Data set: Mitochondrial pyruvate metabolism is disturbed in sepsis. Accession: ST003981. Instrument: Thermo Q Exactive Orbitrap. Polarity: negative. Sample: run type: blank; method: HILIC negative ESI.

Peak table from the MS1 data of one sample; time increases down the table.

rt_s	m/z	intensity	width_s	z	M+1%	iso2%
1795	478.328	1.2e6	14	-	-	-
1796	401.130	1.9e7	62	-	-	-
1796	453.333	1.7e7	12	1	24	-
1796	290.211	2.4e6	27	-	-	-
1796	482.360	2.3e6	14	-	-	-
1796	444.343	2.0e6	15	-	-	-
1796	415.145	1.8e6	76	-	-	-
1796	364.320	1.7e6	18	-	-	-
1796	404.280	1.6e6	36	-	-	-
1796	288.204	1.4e6	11	-	-	-
1796	258.207	1.1e6	13	-	-	-
1796	227.212	2.4e6	13	-	-	-
1796	385.342	1.9e6	25	-	-	-
1796	422.290	1.4e6	31	-	-	-
1797	463.148	5.1e6	54	-	-	-
1797	213.197	1.3e6	21	-	-	-
1797	407.290	4.0e6	20	1	29	-
1797	489.146	2.3e6	22	-	-	-
1797	376.261	1.9e6	11	-	-	-
1797	445.307	1.3e6	24	-	-	-
1797	438.106	1.1e6	36	-	-	-
1798	653.301	2.2e6	10	1	45	-
1798	628.283	1.6e6	23	-	-	-
1798	855.469	1.2e6	9	-	-	-
1798	441.296	4.2e6	18	1	25	27
1798	335.269	1.5e6	24	-	-	-
1798	773.428	1.2e6	8	-	-	-
1800	433.306	9.9e6	13	1	25	-
1800	485.359	8.6e6	13	1	27	-
1800	347.268	2.6e6	15	-	-	-
1800	475.354	1.9e6	79	-	-	-
1800	492.380	1.7e6	16	-	-	-
1800	297.253	2.6e6	13	-	-	-
1800	415.259	2.5e6	15	1	25	-
1800	429.333	2.2e6	18	-	-	-
1800	500.370	1.7e6	39	-	-	-
1800	362.268	1.3e6	26	-	-	-
1800	495.343	1.1e6	129	-	-	-
1801	397.306	9.3e6	15	-	-	-
1801	301.059	3.1e6	34	-	-	-
1801	293.186	2.0e6	11	-	-	-
1801	402.134	1.2e6	42	-	-	-
1801	407.327	4.0e6	42	-	-	-
1802	212.165	7.5e6	18	-	-	-
1802	402.285	2.6e6	25	-	-	-
1802	113.024	2.1e6	6	-	-	-
1802	334.285	2.5e6	17	-	-	-
1802	294.206	2.2e6	54	-	-	-
1802	300.261	1.8e6	14	-	-	-
1802	486.354	1.5e6	26	-	-	-
1803	361.248	3.9e6	11	-	-	-
1803	225.186	2.6e6	18	-	-	-
1803	403.127	2.3e6	61	-	-	-
1803	398.309	2.3e6	14	-	-	-
1804	258.149	1.2e6	11	-	-	-
1804	462.151	6.3e6	54	-	-	-
1804	550.459	6.3e6	12	1	32	-
1804	468.352	2.5e6	18	-	-	-
1804	391.331	1.6e6	19	-	-	-
1805	483.343	4.9e6	50	-	-	-
1805	402.129	2.9e6	53	-	-	-
1805	361.079	1.5e6	44	-	-	-
1805	384.285	1.3e6	21	-	-	-
1805	271.227	1.4e7	15	1	18	-
1805	299.258	8.0e6	15	-	-	-
1806	467.349	9.6e6	15	-	-	-
1806	424.306	2.1e6	21	-	-	-
1806	447.135	1.7e6	58	-	-	-
1806	519.344	1.2e6	50	-	-	-
1806	542.454	1.2e6	46	-	-	-
1806	113.024	2.0e6	4	-	-	-
1806	484.347	1.4e6	26	-	-	-
1807	395.327	1.9e6	13	-	-	-
1807	408.330	1.2e6	45	-	-	-
1807	287.043	1.2e6	42	-	-	-
1808	424.342	5.5e6	17	1	29	-
1808	531.317	2.4e6	15	1	30	-
1808	326.268	1.5e6	18	-	-	-
1808	342.263	8.9e6	15	1	22	-
1808	505.301	5.1e6	12	1	29	-
1809	285.225	1.0e7	13	-	-	-
1809	686.361	1.9e6	9	1	43	-
1809	449.338	2.1e6	22	-	-	-
1810	512.443	2.5e6	27	-	-	-
1810	486.427	1.5e6	15	-	-	-
1810	470.396	1.4e6	13	-	-	-
1810	376.269	9.7e6	16	-	-	-
1810	269.186	2.5e6	12	-	-	-
1810	113.024	2.1e6	5	-	-	-
1811	356.234	1.5e6	11	-	-	-
1812	616.498	1.4e6	12	-	-	-
1812	368.279	4.9e6	27	1	18	53
1813	369.274	1.3e7	14	1	20	-
1813	351.252	7.6e6	13	1	25	-
1814	429.296	6.2e6	15	1	26	-
1814	653.301	3.4e6	11	1	35	-
1814	756.402	3.2e6	10	1	54	-
1814	625.516	1.4e6	6	-	-	-
1815	299.233	1.8e7	13	1	17	-
1815	405.286	6.2e6	12	-	-	-
1815	459.343	1.5e6	18	-	-	-
1815	430.364	1.6e7	14	1	25	-
1815	386.290	5.9e6	15	-	-	-
1815	186.113	2.3e6	14	-	-	-
1817	355.266	2.3e7	13	-	-	-
1817	370.342	4.4e6	14	1	27	-
1817	424.353	1.5e6	17	-	-	-
1817	383.226	2.6e6	11	-	-	-
1818	128.108	2.2e6	25	-	-	-
1818	346.258	1.4e6	28	-	-	-
1818	142.124	1.1e7	14	1	9	-
1818	197.154	5.8e6	12	-	-	-
1818	686.539	5.1e6	13	-	-	-
1818	406.289	1.4e6	11	-	-	-
1819	376.261	7.8e6	10	1	19	32
1819	695.557	3.4e6	8	1	40	-
1819	404.304	2.6e6	15	-	-	-
1819	356.270	2.4e6	11	-	-	-
1819	113.024	2.1e6	7	-	-	-
1819	441.288	1.9e6	10	-	-	-
1819	457.283	1.4e6	13	-	-	-
1819	387.293	1.4e6	14	-	-	-
1820	405.311	3.6e6	17	1	25	-
1821	393.311	9.8e6	14	1	23	-
1821	687.542	2.3e6	13	-	-	-
1821	442.291	2.1e6	12	-	-	-
1821	406.295	1.8e6	18	-	-	-
1821	479.332	1.4e6	11	-	-	-
1821	454.353	1.3e6	15	-	-	-
1821	700.555	1.2e6	13	1	52	-
1821	469.284	1.6e7	11	1	23	4
1821	157.087	9.7e6	16	-	-	-
1821	388.284	3.1e6	13	1	25	-
1821	382.269	2.3e6	12	-	-	-
1821	341.279	2.3e6	44	-	-	-
1821	454.283	1.9e6	9	-	-	-
1821	344.279	1.8e6	13	-	-	-
1821	773.578	1.3e6	9	-	-	-
1822	384.253	2.4e6	11	1	24	-
1822	290.175	1.8e6	11	-	-	-
1822	407.267	1.3e6	10	-	-	-
1822	139.040	1.3e6	19	-	-	-
1822	710.568	1.2e6	13	-	-	-
1823	304.227	4.7e6	18	-	-	-
1823	319.226	8.0e6	16	1	21	-
1823	372.293	1.5e6	19	-	-	-
1823	471.416	1.2e6	19	-	-	-
1824	431.312	6.2e6	15	1	23	-
1824	478.328	4.7e6	11	-	-	-
1824	418.306	3.3e6	13	-	-	-
1824	461.338	1.2e6	79	-	-	-
1825	513.310	6.5e6	11	-	-	-
1825	345.193	5.7e6	11	-	-	-
1825	413.337	6.7e6	16	1	24	-
1825	487.354	2.8e6	22	1	34	-
1825	311.269	1.5e6	14	-	-	-
1825	364.320	1.4e6	23	-	-	-
1825	533.360	1.3e6	76	-	-	-
1826	220.146	2.7e6	13	-	-	-
1826	353.315	2.0e6	14	-	-	-
1826	368.327	9.7e6	17	1	20	-
1826	321.209	5.4e6	11	1	16	-
1826	114.092	3.3e6	12	-	-	-
1826	113.024	2.2e6	6	-	-	-
1827	428.348	2.4e7	15	-	-	-
1827	239.201	4.1e6	29	-	-	-
1827	251.201	1.2e7	13	1	19	-
1827	414.332	1.6e6	17	-	-	-
1828	196.170	7.2e6	21	1	14	-
1828	361.185	3.6e6	11	-	-	-
1828	301.165	2.5e6	10	-	-	-
1828	113.024	2.2e6	6	-	-	-
1828	500.385	1.7e6	11	1	38	-
1829	426.369	2.5e6	38	-	-	-
1829	556.470	1.6e6	24	-	-	-
1829	496.411	1.1e7	13	1	30	-
1829	429.352	6.4e6	13	-	-	-
1829	512.407	1.9e6	15	-	-	-
1829	514.313	1.8e6	12	-	-	-
1829	254.175	1.4e6	19	-	-	-
1829	487.394	1.3e6	35	-	-	-
1830	407.273	1.6e6	10	-	-	-
1830	182.118	1.4e6	26	-	-	-
1830	397.306	7.1e6	23	1	25	-
1830	139.076	3.4e6	16	-	-	-
1830	159.122	2.3e6	17	-	-	-
1830	601.363	2.1e6	11	-	-	-
1830	471.344	1.7e6	82	-	-	-
1830	405.269	1.6e6	11	-	-	-
1830	392.275	1.2e6	39	-	-	-
1830	517.365	1.1e6	54	-	-	-
1831	403.272	5.2e6	16	-	-	-
1831	557.337	3.6e6	13	-	-	-
1831	495.380	1.3e6	25	-	-	-
1831	416.300	9.2e6	19	1	21	-
1831	346.248	8.7e6	12	1	22	-
1831	401.301	8.1e6	55	1	24	28
1831	272.222	4.7e6	12	-	-	-
1831	284.241	4.7e6	13	1	20	107
1831	381.274	2.0e6	23	-	-	-
1831	366.311	2.0e6	11	-	-	-
1831	415.259	1.2e6	14	-	-	-
1832	406.270	6.7e6	11	-	-	-
1832	486.391	4.3e6	48	-	-	-
1832	341.315	1.4e6	24	-	-	-
1833	769.677	1.4e6	13	-	-	-
1834	391.272	6.7e6	39	-	-	-
1834	393.269	2.2e6	35	-	-	-
1834	746.652	1.5e6	11	-	-	-
1834	484.411	1.4e6	15	-	-	-
1834	225.197	1.2e6	21	-	-	-
1835	475.167	2.3e6	79	-	-	-
1835	745.648	2.7e6	12	-	-	-
1835	497.359	1.6e6	20	-	-	-
1835	157.106	1.3e6	22	-	-	-
1835	645.389	1.2e6	12	-	-	-
1836	240.233	8.0e6	12	1	15	-
1836	501.354	4.6e6	18	1	26	-
1836	586.646	3.9e6	12	-	-	-
1836	415.353	3.1e6	30	1	23	-
1836	610.675	2.2e6	11	1	40	-
1836	335.269	2.1e6	17	-	-	-
1836	314.391	1.2e6	13	-	-	-
1836	393.293	1.2e6	9	-	-	-
1836	434.302	1.2e6	21	-	-	-
1836	295.238	1.1e6	26	-	-	-
1837	244.155	2.2e6	19	-	-	-
1837	113.024	2.1e6	4	-	-	-
1838	334.237	2.3e6	21	-	-	-
1838	248.201	4.9e6	13	1	16	-
1838	463.317	2.6e6	18	-	-	-
1839	424.342	1.0e7	15	1	30	-
1839	409.342	4.1e6	34	1	31	-
1839	373.269	1.5e6	15	-	-	-
1839	462.346	1.4e6	39	-	-	-
1839	587.649	1.3e6	12	-	-	-
1839	507.380	1.3e6	211	-	-	-
1839	370.306	1.1e6	18	-	-	-
1840	526.459	1.2e7	17	1	31	-
1840	421.306	5.5e6	17	1	26	-
1840	340.284	2.9e6	15	1	22	-
1840	454.372	1.6e6	15	-	-	-
1841	445.319	2.1e6	15	-	-	-
1841	477.310	1.4e6	13	-	-	-
1841	485.323	1.2e6	23	-	-	-
1841	252.358	5.0e6	13	-	-	-
1841	554.527	1.3e6	17	-	-	-
1842	408.358	3.0e6	12	1	28	-
1842	457.327	1.5e6	33	-	-	-
1842	468.380	5.2e6	12	1	28	-
1842	354.282	1.4e6	14	-	-	-
1843	209.142	1.5e6	10	-	-	-
1844	417.332	5.5e6	29	-	-	-
1845	241.217	1.2e7	14	1	17	-
1845	353.279	7.0e6	12	-	-	-
1845	453.369	5.3e6	18	-	-	-
1845	452.337	1.9e6	19	-	-	-
1846	418.335	1.3e6	16	-	-	-
1846	172.098	1.5e7	14	1	10	-
1846	465.406	2.1e6	14	1	30	-
1847	212.165	8.7e6	15	1	15	-
1847	369.274	8.4e6	14	1	22	-
1847	338.268	4.6e6	13	1	19	-
1847	481.364	1.4e6	77	-	-	-
1847	299.269	4.2e6	29	-	-	-
1847	353.268	3.5e6	16	1	28	-
1847	783.693	2.9e6	11	-	-	-
1847	773.679	1.7e6	17	-	-	-
1847	797.672	1.2e6	9	-	-	-
1848	483.380	1.4e7	18	1	27	4
1848	266.212	4.4e6	17	1	17	-
1848	403.316	4.1e6	62	-	-	-
1849	125.097	2.6e6	12	-	-	-
1850	254.248	1.8e7	15	1	17	-
1850	759.664	5.5e6	17	1	51	-
1850	239.059	3.5e6	12	-	-	-
1850	499.338	3.2e6	17	1	26	-
1850	113.024	2.0e6	3	-	-	-
1850	784.696	1.5e6	12	-	-	-
1850	873.748	1.4e6	14	-	-	-
1850	453.405	1.2e6	12	-	-	-
1850	421.342	1.2e6	18	-	-	-
1850	812.719	1.2e6	13	-	-	-
1852	554.454	1.8e6	11	-	-	-
1852	411.358	1.8e6	20	-	-	-
1852	531.373	1.7e6	13	-	-	-
1852	423.358	1.7e6	20	-	-	-
1852	485.432	1.5e6	25	-	-	-
1852	223.028	1.2e6	11	-	-	-
1853	324.253	3.2e6	13	-	-	-
1854	412.269	1.5e6	22	-	-	-
1855	444.343	9.1e6	17	1	22	-
1855	530.370	5.7e6	14	-	-	-
1855	359.289	5.4e6	30	-	-	-
1855	383.298	3.8e6	13	-	-	-
1855	384.321	4.4e6	18	1	27	-
1856	479.349	2.2e6	31	-	-	-
1857	382.295	1.8e7	13	-	-	-
1857	322.273	1.8e6	14	-	-	-
1857	346.237	1.5e6	14	-	-	-
1857	385.342	1.4e6	13	-	-	-
1857	467.385	1.1e6	27	-	-	-
1857	286.238	5.0e6	13	1	19	-
1857	519.380	1.8e6	18	1	32	-
1858	265.216	1.8e6	11	-	-	-
1858	405.275	1.4e6	18	-	-	-
1858	487.317	1.4e6	17	-	-	-
1858	408.330	1.2e6	22	-	-	-
1858	471.380	3.4e6	28	-	-	-
1858	745.648	1.9e6	14	-	-	-
1858	439.354	1.7e6	30	-	-	-
1859	401.337	9.7e6	14	-	-	-
1859	486.427	2.1e6	17	-	-	-
1859	341.315	1.3e6	15	-	-	-
1860	214.181	2.0e6	25	-	-	-
1860	443.304	1.5e6	14	1	46	-
1861	300.253	3.2e6	16	-	-	-
1862	343.295	1.7e6	23	-	-	-
1862	373.306	1.6e6	47	-	-	-
1862	402.341	2.2e6	15	-	-	-
1862	225.197	2.1e6	15	-	-	-
1863	456.424	1.5e6	12	-	-	-
1863	442.364	3.3e6	12	-	-	-
1863	372.274	1.9e6	19	-	-	-
1863	480.417	1.2e6	18	-	-	-
1864	384.172	2.9e6	62	-	-	-
1864	481.401	2.3e6	29	1	34	-
1864	142.087	1.5e6	16	-	-	-
1864	393.293	1.4e6	9	-	-	-
1865	456.343	1.1e6	23	-	-	-
1866	448.317	4.4e6	14	-	-	-
1866	585.492	2.5e6	10	1	38	-
1866	323.269	1.4e6	20	-	-	-
1866	323.152	6.4e6	55	-	-	-
1866	312.253	2.6e6	22	-	-	-
1866	317.211	2.5e6	21	-	-	-
1866	341.268	1.9e6	14	-	-	-
1866	459.299	1.6e6	10	-	-	-
1867	455.348	5.7e6	17	1	26	-
1867	398.309	2.7e6	12	-	-	-
1867	395.327	1.1e6	22	-	-	-
1867	388.295	3.5e6	13	-	-	-
1867	449.321	1.4e6	11	-	-	-
1867	379.331	1.2e6	24	-	-	-
1869	113.024	2.5e6	70	-	-	-
1869	414.285	2.3e6	15	-	-	-
1869	370.258	1.5e6	12	-	-	-
1869	393.292	1.3e6	10	-	-	-
1869	283.103	1.3e6	234	-	-	-
1869	397.306	1.1e7	13	-	-	-
1869	314.269	5.1e6	11	1	23	-
1869	223.082	2.4e6	64	-	-	-
1869	340.247	1.6e6	18	-	-	-
1870	469.401	2.1e6	14	-	-	-
1870	426.321	1.4e6	14	-	-	-
1871	369.157	1.3e6	58	-	-	-
1871	377.324	1.2e6	17	-	-	-
1872	443.348	4.3e6	59	-	-	-
1872	509.394	1.2e6	17	-	-	-
1873	526.459	2.8e6	13	1	33	-
1873	484.375	1.4e6	24	-	-	-
1874	415.353	2.2e6	14	1	28	-
1874	783.693	1.8e6	11	1	48	-
1874	392.315	1.3e6	61	-	-	-
1874	951.724	1.2e6	14	-	-	-
1874	376.320	4.4e6	18	-	-	-
1876	564.475	2.6e6	13	1	37	-
1876	529.478	1.3e6	23	-	-	-
1877	759.664	1.0e7	14	1	48	12
1877	125.097	3.0e6	16	-	-	-
1877	873.748	2.2e6	15	1	74	-
1877	568.543	1.7e6	22	1	42	-
1877	773.679	3.4e6	19	1	52	-
1877	806.734	2.9e6	9	1	67	-
1877	393.293	1.2e6	16	-	-	-
1878	332.258	1.3e6	12	-	-	-
1878	399.358	1.2e6	29	-	-	-
1879	502.385	1.1e6	34	-	-	-
1880	378.336	1.4e7	12	-	-	-
1880	459.379	6.9e6	18	-	-	-
1880	267.243	6.8e6	18	-	-	-
1880	454.353	3.6e6	13	1	27	-
1880	497.395	1.5e6	18	-	-	-
1881	439.317	6.6e6	19	1	30	-
1881	556.386	7.8e6	14	1	32	9
1881	436.354	1.5e6	12	-	-	-
1882	472.375	2.4e6	30	-	-	-
1882	357.310	1.9e6	21	-	-	-
1882	447.343	3.6e6	13	1	29	-
1882	268.247	1.2e6	19	-	-	-
1883	550.459	1.6e6	17	-	-	-
1883	327.300	1.6e6	30	-	-	-
1884	269.259	2.0e6	21	-	-	-
1884	445.364	1.9e6	73	-	-	-
1884	381.311	1.4e6	19	-	-	-
1884	412.325	1.2e6	19	-	-	-
1886	280.235	1.6e7	13	-	-	-
1886	532.389	5.2e6	15	-	-	-
1886	429.311	2.5e6	17	-	-	-
1886	461.314	1.9e6	13	-	-	-
